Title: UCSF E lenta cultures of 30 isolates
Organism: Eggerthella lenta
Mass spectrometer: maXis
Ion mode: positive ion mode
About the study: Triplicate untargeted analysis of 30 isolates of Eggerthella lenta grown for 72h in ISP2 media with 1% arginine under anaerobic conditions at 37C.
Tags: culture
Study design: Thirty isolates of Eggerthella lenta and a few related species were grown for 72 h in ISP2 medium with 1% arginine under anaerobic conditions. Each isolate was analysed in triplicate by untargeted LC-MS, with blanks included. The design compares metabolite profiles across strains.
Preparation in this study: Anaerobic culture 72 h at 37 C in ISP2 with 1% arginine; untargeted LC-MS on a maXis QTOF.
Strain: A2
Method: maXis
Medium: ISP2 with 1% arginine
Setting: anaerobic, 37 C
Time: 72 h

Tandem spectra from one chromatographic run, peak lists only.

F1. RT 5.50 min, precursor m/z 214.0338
75.0256:97 97.0636:34 105.0414:36 114.9536:100 130.9830:88 132.9641:72 133.0103:62 133.9630:43 148.9936:37 149.0435:67 190.9514:57 191.0018:37 206.9828:93 208.0343:35

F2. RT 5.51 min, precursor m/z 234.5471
214.0329:18 223.0391:100 224.0381:24 232.0434:10 233.0454:5

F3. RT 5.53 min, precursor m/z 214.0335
75.0270:100 84.9605:40 97.0605:41 114.9507:66 123.0350:32 130.9860:68 132.9622:68 133.0105:86 151.0236:60 167.0574:32 173.0806:34 188.9693:80 209.0188:34 214.0322:56

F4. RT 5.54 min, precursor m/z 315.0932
191.0005:33 207.0326:69 208.0341:11 209.0128:16 223.0649:100 224.0665:22 225.0434:76 226.0432:12 227.0269:7 265.0201:7 281.0547:16 299.0627:36 300.0630:6 301.0606:6

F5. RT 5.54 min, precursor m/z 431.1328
99.0445:14 266.9963:27 268.9777:13 281.0498:13 285.0099:35 355.0714:100 356.0361:15 356.0703:33 357.0612:28 371.1002:38 373.1068:16 415.0309:12 427.0640:15 429.3135:15

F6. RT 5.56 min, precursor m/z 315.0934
191.0010:51 192.0018:10 207.0321:80 208.0323:14 209.0116:18 223.0635:100 224.0647:29 225.0436:91 226.0426:14 227.0358:8 265.0189:8 281.0508:12 299.0621:30 300.0624:12

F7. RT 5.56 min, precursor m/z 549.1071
101.0219:2 115.9577:3 131.0345:3 137.0581:2 209.0771:2 220.1083:2 283.0414:3 411.1042:3 426.8927:4 429.0703:2 456.0370:2 547.1154:2 547.3557:3 549.1105:100

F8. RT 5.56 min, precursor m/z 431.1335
138.1067:14 149.0466:10 172.0746:10 207.0326:9 266.9998:43 285.0069:21 286.0094:12 326.9593:15 344.9905:16 355.0750:100 356.0779:17 357.0744:21 371.0943:18 371.1237:15

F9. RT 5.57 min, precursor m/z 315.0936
191.0016:36 192.9965:7 207.0324:92 208.0332:18 209.0145:17 223.0649:100 224.0648:19 225.0434:97 226.0443:10 227.0342:11 248.9891:7 265.0206:8 281.0498:18 299.0616:26

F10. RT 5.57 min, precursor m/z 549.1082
95.0813:7 115.9601:7 130.9799:6 133.0852:6 136.0798:6 171.0342:7 231.1068:7 270.9704:6 271.1150:11 281.1576:7 398.7852:7 430.1877:8 547.0663:10 549.1085:100

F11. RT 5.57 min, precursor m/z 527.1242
250.9683:21 251.9671:18 267.0006:100 268.9763:32 269.0441:19 285.0128:56 286.0150:27 287.0094:22 326.9627:45 341.0151:18 415.0271:22 417.0889:23 445.0702:26 489.0495:19

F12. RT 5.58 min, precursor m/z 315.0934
191.0010:45 207.0327:77 208.0328:11 209.0116:20 223.0638:100 224.0654:19 225.0437:93 226.0441:18 227.0367:7 265.0188:6 281.0538:10 283.0296:7 299.0628:28 300.0588:6

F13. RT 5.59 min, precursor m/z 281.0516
191.0016:59 203.0020:26 205.0166:15 207.0322:28 209.0138:19 210.9920:13 223.0273:25 248.9880:62 249.9918:20 265.0217:53 266.0151:13 266.9981:76 268.0007:24 281.0527:100

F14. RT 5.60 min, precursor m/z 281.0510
149.0232:19 176.9799:12 179.0021:19 191.0011:54 205.0157:23 207.0282:22 223.0260:25 225.0450:32 248.9893:64 250.9894:19 265.0188:49 266.0243:14 266.9979:26 281.0517:100

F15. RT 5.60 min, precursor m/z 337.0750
97.0636:7 188.9724:8 223.0987:7 242.0112:7 264.9810:7 265.0207:17 277.1352:7 279.0954:8 280.9941:7 281.0513:10 299.0578:12 301.0588:10 325.1452:7 337.0733:100

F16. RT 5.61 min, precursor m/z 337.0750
123.1142:6 145.0993:5 164.0588:6 179.0080:6 190.9988:6 214.0319:5 224.0420:8 225.0443:10 253.1507:7 281.0587:15 299.0652:22 335.1497:5 335.1883:8 337.0759:100

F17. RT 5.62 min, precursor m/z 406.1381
149.0472:16 167.0562:10 191.0010:19 207.0321:39 208.0330:7 209.0123:17 223.0638:100 224.0627:11 225.0426:49 226.0399:8 248.9884:8 281.0528:12 297.0815:21 299.0624:28

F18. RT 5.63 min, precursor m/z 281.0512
79.0526:9 178.9664:7 191.0019:15 194.9970:6 203.0015:7 205.0159:10 207.0326:9 209.0183:7 248.9863:36 250.9865:15 265.0158:18 266.0215:9 267.0012:16 281.0509:100

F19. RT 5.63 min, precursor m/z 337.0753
75.0431:9 97.0658:13 100.0373:13 108.0537:10 123.1156:13 135.0757:9 177.0922:10 242.0430:12 247.1564:11 249.9827:9 275.1554:10 281.0458:23 301.0602:10 337.0747:100

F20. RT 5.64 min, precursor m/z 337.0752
109.1027:8 137.1492:8 186.0327:8 195.0990:9 230.0007:9 255.0305:10 263.1597:9 264.9755:8 267.0049:12 282.0595:9 289.1858:8 299.0629:15 335.1866:28 337.0748:100

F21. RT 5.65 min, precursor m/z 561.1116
122.0644:6 149.0911:6 185.0868:7 188.9666:7 199.1541:9 205.1040:7 287.0027:6 287.1002:6 299.0094:10 356.0617:6 367.2144:7 427.0688:11 520.0970:6 561.1144:100

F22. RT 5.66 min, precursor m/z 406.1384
149.0445:45 191.0007:47 207.0322:53 208.0352:19 209.0115:19 223.0624:100 224.0650:27 225.0429:69 265.0209:20 267.0029:18 281.0522:43 283.0368:15 297.0870:22 299.0635:23

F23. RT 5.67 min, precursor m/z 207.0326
84.9621:4 125.9878:8 133.0126:9 177.9592:4 180.1143:4 189.1202:4 191.0011:62 192.0037:15 193.0031:4 194.0123:7 195.0365:4 195.0877:5 197.9984:4 207.0323:100

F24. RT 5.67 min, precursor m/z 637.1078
107.0916:5 139.1172:4 195.0992:4 279.0175:5 360.0432:4 364.0190:5 383.1795:5 411.0920:6 417.0245:5 536.9782:7 634.6646:4 635.3270:5 635.4200:4 637.1061:100

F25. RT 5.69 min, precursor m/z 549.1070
115.9632:2 135.0652:1 137.0565:2 169.0832:2 255.1155:2 263.0549:1 293.0820:1 309.1345:1 340.0590:1 350.2885:1 411.1096:1 445.0557:1 547.2809:3 549.1084:100

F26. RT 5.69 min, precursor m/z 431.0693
225.0469:15 266.9928:17 299.9121:19 311.2892:14 326.9674:90 327.9676:26 328.9589:14 344.9764:100 345.9699:14 355.0695:31 415.0355:98 416.0364:30 417.0374:27 429.3209:44

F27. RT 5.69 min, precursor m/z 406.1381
149.0443:31 167.0555:15 191.0027:27 192.0030:9 207.0316:76 208.0321:19 209.0119:18 214.0319:9 223.0645:81 224.0681:17 225.0438:100 281.0517:29 297.0738:8 299.0633:32

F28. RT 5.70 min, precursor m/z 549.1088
89.0605:4 115.9593:9 123.0850:3 139.0052:4 209.0110:2 244.1042:3 255.1196:3 271.0422:3 279.0190:2 449.0451:3 457.0485:3 547.0543:10 547.2485:3 549.1110:100

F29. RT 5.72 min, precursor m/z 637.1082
93.0703:2 97.0660:2 114.9493:2 137.0618:2 175.1228:2 241.0430:2 335.1868:3 376.2775:2 387.1986:2 411.0937:4 427.0428:2 525.7913:2 528.2911:2 637.1091:100

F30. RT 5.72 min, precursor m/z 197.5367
75.0273:35 77.1011:18 114.0681:25 119.0820:15 139.0831:28 149.0386:25 152.0430:20 169.1357:15 177.0273:29 178.9675:19 186.0290:100 188.9705:24 195.0327:45 196.0299:22

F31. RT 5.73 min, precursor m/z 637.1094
101.0583:2 123.0446:2 135.0441:2 140.0648:2 165.0560:2 167.0816:2 195.1042:2 255.0320:2 411.0970:2 412.0969:2 445.0731:2 474.5563:2 537.9650:2 637.1121:100

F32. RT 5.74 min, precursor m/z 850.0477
227.9246:8 228.9154:9 239.0919:7 247.9307:9 248.9194:10 297.0362:7 319.9334:8 543.9634:12 655.9707:7 675.9937:7 807.9243:7 807.9998:100 808.9999:17 850.0380:11

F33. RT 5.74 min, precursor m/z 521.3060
95.0844:5 115.0799:6 137.0431:5 190.9988:7 207.0350:15 223.0649:11 225.0420:22 267.1174:6 281.0491:9 282.0440:6 443.3668:6 445.0762:9 449.0439:10 521.3071:100

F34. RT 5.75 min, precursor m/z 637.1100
113.0572:2 127.0837:2 149.0442:2 155.1043:2 179.0660:2 197.0817:3 271.1523:2 293.1727:2 302.1427:2 353.1754:3 367.1852:3 397.1737:3 433.1264:2 637.1107:100

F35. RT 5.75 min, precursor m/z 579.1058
91.0592:21 121.1010:26 147.0664:48 149.0450:45 167.0529:22 359.0250:40 400.9892:33 418.9888:20 475.0039:100 476.0041:19 563.0727:48 576.4202:26 577.1106:53 577.3550:21

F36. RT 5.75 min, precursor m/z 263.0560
83.0502:15 162.0964:19 162.9721:25 191.0022:37 207.0325:24 207.1013:20 221.0777:15 223.0623:65 224.9128:15 225.0422:100 226.0383:29 227.0464:15 261.1346:15 263.0543:43

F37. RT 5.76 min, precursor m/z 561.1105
175.0248:1 209.0815:1 211.0923:1 223.0652:2 224.0657:2 225.0426:1 225.0673:2 227.0438:2 227.0654:1 299.0530:1 313.1686:1 559.1396:1 559.2787:1 561.1112:100

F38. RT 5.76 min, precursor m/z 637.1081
75.0257:16 121.0638:23 140.0562:15 156.0765:14 198.9201:14 212.9111:13 229.0430:14 242.0374:13 249.1352:16 270.1679:15 384.0221:20 452.2022:13 634.3316:22 637.1078:100

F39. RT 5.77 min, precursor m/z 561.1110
123.0415:2 125.0965:1 153.0242:1 157.0882:1 209.0377:1 209.0839:1 223.0657:2 223.0990:1 224.0642:4 225.0585:2 235.0936:1 283.0508:1 558.2720:1 561.1110:100

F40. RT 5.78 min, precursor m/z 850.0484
139.1136:7 212.9146:10 216.9518:8 228.9128:8 229.9286:8 245.9366:8 248.9149:8 344.9305:7 543.9689:9 583.9786:7 675.9843:10 807.9999:100 809.0006:22 850.0472:18

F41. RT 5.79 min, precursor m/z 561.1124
97.0665:5 128.0634:4 157.0845:5 171.1307:3 181.0819:4 197.0803:4 223.0697:4 235.0688:4 255.1184:3 276.1353:4 391.0198:4 559.1406:3 559.2646:3 561.1143:100

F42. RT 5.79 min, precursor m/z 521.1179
113.0610:13 181.0899:15 188.9670:13 193.0078:18 207.0345:49 223.0101:12 223.0633:100 225.0422:45 226.0460:20 281.0495:29 282.0553:19 299.0622:34 427.0620:15 518.3707:19

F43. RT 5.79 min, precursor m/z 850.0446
125.9887:11 153.0219:9 195.0981:9 197.0761:10 229.9155:12 245.9334:10 246.9150:11 419.3096:9 427.0609:14 655.9837:11 675.9949:13 807.9948:100 808.9987:28 850.0459:26

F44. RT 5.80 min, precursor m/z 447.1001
75.0441:7 91.0575:25 211.0947:7 223.0424:21 232.0450:7 314.9278:11 326.9677:38 327.9670:13 344.9793:100 345.9764:28 346.9723:10 359.0312:8 415.0429:18 416.0442:7

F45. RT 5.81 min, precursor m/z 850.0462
175.9875:12 209.0836:9 227.9250:9 228.9149:9 245.9350:12 248.9169:7 427.0571:8 463.0357:12 547.0479:9 655.9683:9 675.9606:9 807.9963:100 808.9979:25 850.0400:13

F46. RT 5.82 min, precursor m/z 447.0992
91.0576:26 101.0582:10 180.9394:9 296.9206:20 297.9213:12 314.9297:17 326.9663:62 327.9771:20 344.9760:100 345.9792:35 346.9773:14 359.0243:14 415.0413:25 445.2139:13

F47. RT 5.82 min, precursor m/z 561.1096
101.0571:5 162.9851:3 191.0710:3 192.0003:3 209.0244:3 209.0841:4 223.0674:4 243.1233:3 251.1507:3 271.1203:4 315.0413:3 357.1554:3 559.2761:3 561.1102:100

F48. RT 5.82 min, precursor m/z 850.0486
216.9581:8 227.9240:13 245.9361:8 262.9566:7 267.9712:6 319.9310:11 321.1954:5 427.0573:7 583.9721:9 675.9745:12 808.0037:100 809.0023:22 810.0226:7 850.0594:6

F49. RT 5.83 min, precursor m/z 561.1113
95.0455:1 97.0670:1 109.0993:2 207.0292:1 223.0653:3 225.0676:2 227.0455:1 267.0111:2 299.0619:2 300.0606:2 371.0509:1 397.0331:1 559.3213:2 561.1107:100

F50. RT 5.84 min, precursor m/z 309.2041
81.0693:8 95.0839:9 111.1162:8 115.0754:8 123.0805:17 137.0542:9 179.0754:8 196.1063:9 219.1353:8 224.0376:8 238.1164:8 287.0137:8 307.1519:9 309.2040:100

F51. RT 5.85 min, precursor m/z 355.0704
91.0572:13 139.1135:7 178.9671:5 250.9690:10 265.9154:4 267.0010:23 267.9988:9 268.9796:6 285.0117:42 286.0110:12 287.0120:13 303.0163:5 331.2956:6 355.0729:100

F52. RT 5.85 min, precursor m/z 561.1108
111.0800:2 121.0987:2 123.0415:2 139.0081:3 155.0352:2 175.0336:2 209.0806:2 223.0651:3 227.0444:3 236.1428:2 247.9509:2 297.1716:2 301.0612:3 561.1122:100

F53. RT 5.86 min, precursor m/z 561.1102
123.0408:1 190.9991:1 209.0319:1 209.0761:1 223.0618:1 225.0718:1 281.0527:1 295.1549:1 301.0587:1 357.0691:2 358.0674:1 373.1115:1 559.1329:1 561.1116:100

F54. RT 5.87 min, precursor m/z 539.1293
191.0017:21 207.0323:71 223.0648:88 224.0641:19 225.0446:60 248.9873:20 267.0000:19 281.0501:77 282.0562:19 299.0625:100 300.0620:31 355.0711:77 356.0746:23 357.0708:20

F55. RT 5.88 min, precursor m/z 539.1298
191.0010:16 207.0323:28 223.0642:82 224.0637:25 225.0430:56 226.0416:18 265.0172:16 266.9977:13 281.0536:54 299.0622:100 300.0639:30 301.0589:17 355.0710:87 356.0718:28

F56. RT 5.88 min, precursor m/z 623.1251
197.0836:6 212.9160:7 227.9281:12 243.9393:10 248.9206:9 254.9288:6 262.9902:6 290.9303:9 329.9650:12 331.9541:10 413.9696:7 558.0103:12 562.1154:7 623.1295:100

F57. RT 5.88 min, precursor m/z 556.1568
97.0649:26 123.0414:38 143.0867:20 207.0312:47 223.0631:62 225.0472:32 281.0519:49 283.0501:21 287.0073:21 297.0854:22 299.0627:100 300.0611:18 355.0712:36 371.1039:19

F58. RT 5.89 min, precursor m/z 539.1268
207.0322:60 223.0632:92 224.0656:51 225.0478:37 265.0206:24 266.9975:44 281.0499:100 287.0125:23 299.0652:88 300.0626:37 355.0709:58 356.0718:24 498.4848:35 498.9912:23

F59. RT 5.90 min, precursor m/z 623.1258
185.9520:7 186.9582:9 189.9725:8 207.9187:8 207.9846:8 226.9148:9 227.9272:12 274.9375:20 289.9490:8 290.9215:11 309.9506:8 351.9603:8 475.9889:14 623.1262:100

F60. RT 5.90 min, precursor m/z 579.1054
91.0563:20 147.0646:46 149.0439:38 201.1124:27 248.9821:20 281.0421:22 312.9481:21 359.0289:26 400.9918:26 475.0041:100 476.0020:49 477.0050:32 563.0702:20 577.2861:40
